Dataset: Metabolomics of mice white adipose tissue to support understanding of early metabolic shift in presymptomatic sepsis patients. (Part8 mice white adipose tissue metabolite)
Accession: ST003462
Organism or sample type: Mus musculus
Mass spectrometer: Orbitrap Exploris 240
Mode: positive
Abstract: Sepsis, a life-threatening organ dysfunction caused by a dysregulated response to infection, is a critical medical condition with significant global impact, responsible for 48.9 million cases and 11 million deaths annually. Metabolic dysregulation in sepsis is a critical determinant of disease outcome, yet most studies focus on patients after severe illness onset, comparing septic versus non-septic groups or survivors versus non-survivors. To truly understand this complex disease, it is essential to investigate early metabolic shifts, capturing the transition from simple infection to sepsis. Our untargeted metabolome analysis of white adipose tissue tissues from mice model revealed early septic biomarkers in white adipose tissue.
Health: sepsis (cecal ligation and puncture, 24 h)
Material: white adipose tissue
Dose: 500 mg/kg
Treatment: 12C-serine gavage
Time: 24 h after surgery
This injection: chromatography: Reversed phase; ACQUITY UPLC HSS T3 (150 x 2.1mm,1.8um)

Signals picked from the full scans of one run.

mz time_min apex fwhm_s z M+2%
620.291 7.96 8.4e5 3 - -
225.149 7.97 2.3e6 3 - -
83.086 7.98 5.6e6 3 1 -
239.162 7.98 5.3e6 3 1 -
199.169 7.98 4.9e6 3 1 -
81.070 7.98 1.5e6 3 - -
139.148 7.98 1.3e6 3 - -
177.127 7.98 7.1e5 3 - -
209.154 8.01 1.4e6 3 - -
225.196 8.01 1.2e6 3 - -
228.269 8.01 7.1e5 4 - -
360.324 8.02 2.8e6 20 1 -
274.274 8.03 3.2e7 3 1 2
87.080 8.03 2.8e7 9 - -
338.342 8.03 9.5e6 20 1 3
288.290 8.07 9.5e5 7 1 -
227.201 8.07 7.7e5 3 - -
87.080 8.08 2.8e7 3 - -
415.211 8.08 2.8e7 3 1 4
432.238 8.08 1.6e7 3 1 4
119.086 8.08 1.2e6 3 - -
446.254 8.08 1.2e6 3 - -
437.193 8.08 1.0e6 3 - -
219.138 8.09 1.7e6 3 1 -
249.206 8.09 1.6e6 5 1 -
302.269 8.09 9.9e5 3 - -
381.298 8.09 7.7e5 13 - -
230.248 8.11 7.5e5 3 - -
287.269 8.13 1.0e7 3 1 1
231.159 8.13 3.0e6 3 1 -
171.102 8.13 1.9e6 3 1 -
129.055 8.13 8.4e5 3 - -
189.112 8.13 8.0e5 3 - -
288.290 8.14 3.6e6 3 1 -
227.164 8.14 2.1e6 3 1 -
209.154 8.14 1.5e6 5 1 -
249.146 8.14 7.9e5 3 - -
430.347 8.14 7.1e5 3 - -
221.117 8.15 1.4e6 3 1 -
310.235 8.15 7.0e5 3 - -
87.080 8.17 2.7e7 10 - -
191.143 8.17 4.3e6 3 1 -
256.227 8.17 2.8e6 4 1 -
278.209 8.17 1.3e6 4 1 -
290.269 8.17 1.2e6 3 1 -
277.180 8.17 1.0e6 3 - -
135.080 8.17 7.8e5 3 - -
172.170 8.18 2.1e6 3 1 -
101.096 8.21 6.1e6 48 - -
279.102 8.22 1.4e7 3 1 2
251.070 8.22 3.3e6 3 1 -
347.125 8.22 1.2e6 4 1 -
177.055 8.24 8.5e5 3 - -
239.162 8.25 9.7e5 4 - -
325.143 8.26 5.7e6 3 1 -
111.117 8.26 9.2e5 5 - -
601.876 8.26 8.7e5 3 2 -
304.300 8.26 6.9e5 3 - -
557.348 8.28 1.6e6 3 - -
535.335 8.28 1.5e6 3 1 -
491.309 8.28 1.3e6 3 - -
191.179 8.28 1.3e6 3 - -
209.190 8.28 1.3e6 3 - -
513.824 8.28 9.2e5 3 - -
337.075 8.28 8.2e5 3 - -
332.120 8.28 7.5e5 3 - -
223.064 8.29 6.9e6 3 - -
288.253 8.29 4.3e6 3 1 -
297.082 8.29 3.1e6 3 - -
288.290 8.29 1.7e6 3 1 -
315.093 8.29 1.3e6 3 1 -
469.296 8.29 1.1e6 3 2 -
224.062 8.29 8.3e5 3 - -
299.062 8.29 7.5e5 3 - -
447.283 8.29 7.1e5 3 2 -
225.061 8.29 6.6e5 3 - -
268.227 8.30 7.4e5 3 - -
645.401 8.33 1.5e6 3 2 -
667.414 8.33 8.4e5 4 2 -
601.374 8.34 2.4e6 3 2 -
623.388 8.34 1.8e6 3 2 -
209.190 8.34 1.3e6 3 1 -
249.183 8.34 1.3e6 3 1 -
535.335 8.35 3.3e6 3 2 -
557.348 8.35 3.2e6 4 2 -
579.361 8.35 2.8e6 3 2 -
310.201 8.35 7.9e5 3 - -
513.322 8.36 3.3e6 3 2 -
469.296 8.36 2.8e6 3 2 -
491.309 8.36 2.8e6 4 2 -
327.078 8.36 2.6e6 3 1 -
294.206 8.36 1.3e6 3 - -
447.283 8.37 2.0e6 4 2 -
425.270 8.37 1.5e6 3 2 -
832.505 8.37 1.0e6 3 1 15
876.532 8.37 7.2e5 3 1 -
700.427 8.38 2.2e6 3 1 -
744.453 8.38 1.9e6 4 1 12
788.479 8.38 1.6e6 3 1 9
231.159 8.38 1.4e6 3 1 -
175.096 8.38 7.8e5 3 - -
87.080 8.40 2.6e7 8 - -
656.400 8.40 1.9e6 3 1 10
612.374 8.40 1.6e6 3 1 -
568.348 8.40 1.2e6 4 1 -
524.322 8.40 9.1e5 3 1 -
480.296 8.40 6.7e5 3 1 -
309.206 8.41 2.0e6 3 1 -
345.275 8.42 3.0e6 3 1 -
239.164 8.44 1.9e6 3 1 -
310.201 8.45 9.3e5 3 - -
205.159 8.45 7.9e5 3 - -
301.249 8.47 6.6e5 3 - -
324.275 8.48 2.9e6 4 1 -
291.196 8.48 1.3e6 4 1 -
331.188 8.48 8.3e5 4 1 -
343.296 8.49 3.2e6 3 1 -
365.278 8.49 6.9e5 3 1 -
87.080 8.51 2.5e7 5 - -
73.065 8.51 7.2e6 20 - -
280.248 8.52 7.9e5 3 - -
299.162 8.53 3.3e6 3 1 -
161.096 8.53 3.2e6 3 1 -
277.180 8.53 3.0e6 3 1 -
354.285 8.53 2.1e6 3 1 -
203.107 8.53 1.9e6 3 1 -
221.117 8.53 1.4e6 4 1 -
238.144 8.53 6.9e5 3 - -
87.080 8.58 2.4e7 6 - -
189.073 8.61 1.2e6 90 - -
235.169 8.62 1.2e6 3 1 -
256.300 8.62 8.0e5 5 1 -
302.305 8.63 4.0e6 3 1 -
245.175 8.67 6.4e6 4 1 -
115.039 8.67 4.7e6 4 1 -
171.102 8.67 3.0e6 4 1 -
267.157 8.67 7.0e5 4 - -
189.112 8.67 6.5e5 4 - -
315.264 8.72 8.7e5 6 1 -
288.253 8.75 8.9e5 3 - -
249.185 8.77 3.4e6 4 1 -
72.081 8.79 5.9e6 275 - -
91.737 8.79 1.2e6 2 - -
451.276 8.79 9.3e5 5 - -
87.080 8.80 2.9e7 8 - -
413.320 8.80 1.2e6 4 1 -
646.436 8.80 7.9e5 3 - -
657.427 8.80 7.5e5 3 2 -
430.346 8.81 4.1e8 4 1 4
842.659 8.81 2.1e8 3 1 16
825.632 8.81 5.6e7 3 1 16
377.299 8.81 4.6e7 4 1 3
847.614 8.81 2.8e7 4 1 17
359.288 8.81 1.3e7 4 1 4
435.302 8.81 1.2e7 5 1 6
395.309 8.81 9.5e6 4 1 4
93.630 8.81 9.1e6 3 - -
358.282 8.81 9.0e6 4 - -
73.065 8.81 7.5e6 12 - -
93.741 8.81 4.9e6 4 - -
841.653 8.81 3.7e6 4 - -
429.340 8.81 3.4e6 4 - -
879.550 8.81 2.6e6 3 1 23
467.239 8.81 2.5e6 4 1 -
376.293 8.81 2.2e6 4 - -
863.587 8.81 1.9e6 3 1 28
93.628 8.81 1.4e6 4 - -
93.853 8.81 1.3e6 3 - -
824.626 8.81 1.1e6 4 - -
91.849 8.81 1.1e6 3 - -
213.148 8.81 9.5e5 4 - -
412.336 8.81 9.0e5 4 1 -
868.656 8.81 8.4e5 4 1 -
94.292 8.81 6.7e5 3 - -
101.096 8.82 5.8e6 82 - -
202.078 8.82 4.9e6 3 1 -
540.269 8.82 2.4e6 4 1 -
315.300 8.82 1.8e6 3 - -
203.086 8.82 1.5e6 3 - -
444.362 8.82 1.4e6 5 1 -
513.244 8.82 9.1e5 4 - -
581.232 8.82 7.0e5 5 1 -
783.553 8.83 2.1e6 3 1 -
331.248 8.85 1.3e7 3 1 -
132.958 8.85 2.4e6 209 - -
257.211 8.85 1.3e6 4 - -
366.285 8.85 9.7e5 3 - -
349.259 8.85 7.3e5 3 - -
371.240 8.86 1.4e7 3 1 3
313.143 8.86 8.2e6 3 1 -
91.054 8.86 4.0e6 3 1 -
205.086 8.87 5.6e6 4 1 -
163.039 8.87 1.7e6 5 - -
310.310 8.87 1.3e6 9 1 -
335.125 8.87 1.2e6 3 - -
149.023 8.88 8.0e6 5 1 -
279.159 8.88 6.8e6 3 1 -
244.227 8.88 6.2e6 3 1 -
266.209 8.88 1.1e6 3 1 -
361.222 8.92 1.9e6 4 1 -
383.204 8.92 8.1e5 3 1 -
259.190 8.93 5.0e6 3 1 -
389.112 8.93 3.3e6 3 1 18
297.082 8.93 2.8e6 3 - -
223.064 8.93 1.3e6 3 - -
167.055 8.93 8.0e5 3 - -
371.101 8.93 7.1e5 3 1 -
129.055 8.93 6.7e5 4 - -
200.201 8.94 1.2e7 3 1 -
222.183 8.94 1.3e6 3 1 -
149.023 8.98 1.6e7 4 1 -
205.086 8.98 1.4e7 4 1 1
279.159 8.98 1.4e7 4 1 2
163.039 8.98 4.4e6 4 1 -
301.141 8.98 3.1e6 4 1 -
185.117 9.00 2.4e6 4 1 -
285.242 9.03 8.9e5 5 1 -
271.227 9.04 1.5e6 5 1 -
297.204 9.05 2.9e6 4 1 -
97.076 9.05 1.3e6 344 - -
275.222 9.05 7.0e5 5 - -
366.285 9.06 1.0e7 5 1 3
257.211 9.06 4.3e6 5 1 -
191.086 9.06 3.2e6 4 1 -
233.190 9.06 1.5e6 4 1 -
275.258 9.06 7.2e5 3 - -
292.285 9.06 7.0e5 3 - -
87.080 9.07 2.7e7 5 - -
392.281 9.07 6.9e5 6 - -
371.240 9.09 6.9e7 5 1 3
331.248 9.09 4.3e7 4 1 3
349.258 9.09 1.5e7 5 1 3
387.214 9.09 3.7e6 5 1 6
380.301 9.09 2.2e6 5 - -
719.492 9.09 8.7e5 3 1 -
321.167 9.11 6.6e5 4 - -
200.201 9.13 1.4e6 5 1 -
416.367 9.14 3.6e6 4 1 4
363.320 9.14 8.5e5 4 1 -
421.323 9.14 7.7e5 3 1 -
247.227 9.17 8.4e5 7 1 -
440.268 9.18 2.6e6 4 1 -
336.311 9.20 2.2e6 4 1 -
443.205 9.20 2.1e6 4 1 -
421.223 9.20 1.4e6 4 1 -
416.268 9.20 1.0e6 4 1 -
319.284 9.20 9.0e5 4 1 -
459.179 9.20 8.4e5 4 1 -
291.253 9.21 1.2e6 9 1 -
273.185 9.23 1.5e6 4 1 -
87.080 9.25 2.7e7 12 - -
394.280 9.25 1.2e6 5 1 -
297.204 9.26 4.3e7 4 1 2
257.211 9.26 2.7e7 3 1 1
275.222 9.26 2.0e7 3 1 2
399.235 9.26 3.3e6 5 1 -
571.418 9.26 2.3e6 3 1 -
183.174 9.26 2.3e6 3 1 -
313.178 9.26 2.3e6 5 1 7
359.243 9.26 1.9e6 5 1 -
292.248 9.26 1.4e6 3 1 -
310.238 9.27 7.1e5 3 - -
380.337 9.28 3.7e6 4 1 -
460.294 9.28 3.7e6 4 1 -
465.249 9.28 1.2e6 4 1 -
487.231 9.28 1.1e6 4 1 -
363.311 9.28 7.8e5 4 1 -
251.201 9.29 4.1e6 4 1 -
268.227 9.29 1.1e6 4 1 -
191.179 9.29 8.9e5 4 1 -
424.363 9.36 4.0e6 4 1 4
504.320 9.36 3.1e6 4 1 4
427.267 9.41 2.8e6 7 1 -
422.311 9.41 1.8e6 5 1 -
87.080 9.43 2.8e7 3 - -
381.298 9.43 1.2e7 11 1 3
359.316 9.43 7.9e6 10 1 4
468.389 9.43 4.5e6 4 1 5
376.342 9.43 2.5e6 10 1 -
548.346 9.43 1.5e6 4 1 -
397.271 9.43 1.2e6 11 1 -
405.285 9.43 8.2e5 5 1 14
73.065 9.44 7.1e6 39 - -
341.305 9.44 2.4e6 10 1 -
371.327 9.46 1.2e6 4 1 -
675.419 9.46 6.4e5 7 2 -
87.080 9.48 2.6e7 4 - -
653.406 9.48 9.7e5 8 2 -
512.416 9.49 2.6e6 4 1 5
592.373 9.49 1.4e6 4 1 7
631.393 9.49 1.1e6 5 2 -
609.379 9.50 1.6e6 8 2 -
587.366 9.53 1.9e6 8 2 -
258.243 9.53 9.3e5 7 1 -
565.353 9.54 2.2e6 8 2 -
247.227 9.55 3.2e6 4 1 -
403.233 9.55 2.2e6 4 1 -
556.442 9.55 1.3e6 4 1 -
636.399 9.55 1.1e6 4 1 -
107.070 9.55 1.1e6 5 - -
425.215 9.55 8.7e5 5 1 -
329.160 9.55 8.6e5 4 1 -
543.340 9.56 2.5e6 8 2 -
521.327 9.57 2.6e6 9 2 -
87.080 9.58 2.8e7 4 - -
499.314 9.58 2.2e6 9 2 -
291.253 9.58 1.5e6 4 1 -
396.332 9.58 7.1e5 4 1 -
335.279 9.58 7.0e5 4 - -
680.425 9.58 6.9e5 4 1 -
308.280 9.58 6.7e5 4 - -
87.080 9.60 2.8e7 4 - -
477.301 9.60 1.8e6 9 2 -
325.199 9.62 1.7e6 4 1 -
285.206 9.62 1.5e6 4 1 -
455.288 9.62 1.0e6 9 2 -
892.542 9.62 8.0e5 8 1 19
848.515 9.63 1.1e6 9 1 14
427.267 9.66 2.4e6 5 1 -
804.490 9.66 1.2e6 9 1 15
422.311 9.66 1.1e6 5 1 -
760.463 9.67 1.3e6 9 1 13
405.285 9.67 8.6e5 5 1 -
287.222 9.68 1.9e7 7 1 2
245.175 9.68 6.1e6 4 1 -
217.143 9.68 1.7e6 4 1 -
203.128 9.68 1.6e6 4 1 -
185.117 9.68 9.8e5 5 - -
231.159 9.68 7.4e5 5 - -
318.264 9.68 6.6e5 7 1 -
309.204 9.69 2.0e6 7 1 -
716.437 9.69 1.2e6 9 1 9
672.411 9.70 9.4e5 9 1 12
628.384 9.71 7.4e5 10 1 -
87.080 9.72 2.8e7 7 - -
199.169 9.73 2.3e7 4 1 1
111.117 9.73 1.1e7 4 1 -
304.248 9.73 7.2e6 4 1 2
444.362 9.76 1.1e6 4 1 -
87.080 9.87 2.7e7 3 - -
343.332 9.90 7.1e5 5 1 -
463.131 9.99 1.4e6 3 1 25
87.080 10.01 2.6e7 7 - -
402.358 10.03 1.8e6 5 1 -
520.340 10.04 2.1e6 4 1 5
272.258 10.05 1.4e6 5 1 -
228.232 10.16 1.0e6 4 1 -
299.258 10.20 7.9e5 10 1 -
251.047 10.28 6.5e6 4 1 -
363.172 10.28 7.6e5 5 1 -
87.080 10.29 2.7e7 18 - -
73.065 10.29 6.4e6 15 - -
87.080 10.40 2.5e7 3 - -
87.080 10.58 2.6e7 12 - -
73.065 10.58 6.4e6 20 - -
408.368 10.60 7.2e5 5 1 -
87.080 10.61 2.6e7 4 - -
132.958 10.61 2.1e6 141 - -
488.325 10.61 9.1e5 5 1 -
172.133 10.64 8.5e5 7 1 -
325.235 10.66 3.5e6 5 1 -
303.253 10.66 1.7e6 5 1 -
285.242 10.66 1.5e6 5 1 -
452.395 10.72 8.8e5 5 1 -
532.351 10.72 8.6e5 5 1 -
87.080 10.80 2.7e7 12 - -
639.398 10.82 6.6e5 6 2 -
496.421 10.84 9.4e5 5 1 -
617.385 10.85 7.8e5 5 2 -
595.372 10.87 8.9e5 5 2 -
573.359 10.92 9.6e5 6 2 -
87.080 10.93 2.6e7 4 - -
682.290 10.95 2.1e6 121 - -
551.345 10.95 9.5e5 6 2 -
529.332 10.98 9.1e5 6 2 -
87.080 11.01 2.6e7 5 - -
507.319 11.02 6.4e5 5 2 -
660.308 11.04 8.9e5 108 - -
253.214 11.04 6.6e5 5 1 -
644.494 11.06 7.4e5 5 1 -
73.065 11.07 6.5e6 19 - -
101.096 11.08 5.4e6 114 - -
600.468 11.08 9.0e5 5 1 -
413.266 11.09 1.0e6 11 1 -
87.080 11.11 2.7e7 6 - -
391.284 11.12 3.0e6 12 1 -
556.442 11.13 1.1e6 5 1 9
512.416 11.15 1.2e6 5 1 -
275.258 11.18 2.1e6 5 1 -
468.389 11.18 1.4e6 5 1 -
698.264 11.18 8.7e5 124 - -
654.332 11.20 1.7e6 6 1 10
424.363 11.20 1.3e6 5 1 5
380.337 11.22 9.5e5 5 1 -
363.311 11.22 6.4e5 5 1 -
319.284 11.23 1.0e6 5 1 -
336.311 11.23 6.5e5 5 1 -
683.294 11.25 6.9e5 102 - -
73.065 11.30 6.1e6 5 - -
73.065 11.38 6.1e6 5 - -
